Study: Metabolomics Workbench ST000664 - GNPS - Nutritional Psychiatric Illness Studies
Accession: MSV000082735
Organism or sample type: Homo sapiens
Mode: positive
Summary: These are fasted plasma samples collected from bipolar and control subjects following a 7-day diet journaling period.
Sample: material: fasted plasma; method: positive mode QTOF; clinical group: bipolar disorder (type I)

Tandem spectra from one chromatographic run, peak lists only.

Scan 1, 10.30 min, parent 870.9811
# dominant (above 50% of base peak)
573.4820; 575.4982; 597.4866
# major (15-50%)
571.4659; 599.5014; 853.7235
# minor (4-15%)
233.1904; 261.2184; 337.2726; 549.4824; 551.4960; 577.5203; 601.5245; 603.5326

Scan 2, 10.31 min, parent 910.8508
# dominant (above 50% of base peak)
589.5143; 892.8397
# major (15-50%)
563.4974; 601.5115; 611.4979; 612.6013; 613.5161; 623.4974; 625.5154; 893.7546
# minor (4-15%)
575.5018; 599.4965; 637.5170; 651.5331

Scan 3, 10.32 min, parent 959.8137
# dominant (above 50% of base peak)
877.7174
# minor (4-15%)
959.8201

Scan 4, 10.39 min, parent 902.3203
# dominant (above 50% of base peak)
597.8585; 902.3140
# major (15-50%)
579.5234; 613.8874
# minor (4-15%)
577.5192; 578.5181; 580.5266; 600.5046; 601.5056; 602.5110; 603.5202; 604.5298; 628.5295; 884.7618

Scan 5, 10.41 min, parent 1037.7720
# dominant (above 50% of base peak)
879.7375
# major (15-50%)
195.0352
# minor (4-15%)
853.7067; 879.8016; 953.7263; 953.7546; 955.7526
# trace (below 4%)
134.9834; 576.4911; 603.5478; 855.7168; 875.7708; 903.7604; 930.7468

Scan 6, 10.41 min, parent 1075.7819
# dominant (above 50% of base peak)
195.0355; 881.7433; 1075.7823
# major (15-50%)
880.7422
# trace (below 4%)
116.9679; 853.7558

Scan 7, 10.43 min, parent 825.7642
# dominant (above 50% of base peak)
825.7578
# major (15-50%)
525.4782; 551.4918; 552.4942
# minor (4-15%)
524.4706; 526.4800; 550.4885; 553.5112; 578.5148; 579.5243; 580.5250
# trace (below 4%)
523.4653; 549.4836; 554.5042

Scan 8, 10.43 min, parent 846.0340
# dominant (above 50% of base peak)
548.4838; 549.4835; 573.4759; 575.5040; 600.4947; 827.7093
# major (15-50%)
547.4643; 547.4830; 548.5654; 549.5157; 551.5071; 574.4906; 601.5143; 828.8824

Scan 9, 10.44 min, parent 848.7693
# dominant (above 50% of base peak)
549.4817; 551.4971; 575.4967; 577.5113
# major (15-50%)
603.5296; 848.7595
# minor (4-15%)
239.2367; 263.2363; 313.2728; 547.4684; 577.0711; 831.7390; 846.0455
# trace (below 4%)
813.7278

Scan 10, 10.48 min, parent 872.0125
# dominant (above 50% of base peak)
575.5006; 599.5005
# major (15-50%)
572.5748; 573.4882; 574.4886; 576.5088; 577.5095; 597.4897; 598.4844; 600.5014; 601.5160; 854.7275; 855.7587
# minor (4-15%)
598.5118

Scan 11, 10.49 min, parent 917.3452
# dominant (above 50% of base peak)
612.8820; 613.8890; 917.3383
# major (15-50%)
611.8769
# minor (4-15%)
614.8927

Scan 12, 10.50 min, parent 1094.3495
# dominant (above 50% of base peak)
195.0359; 1094.3409
# minor (4-15%)
116.9683; 237.0834
# trace (below 4%)
196.0399; 238.0872
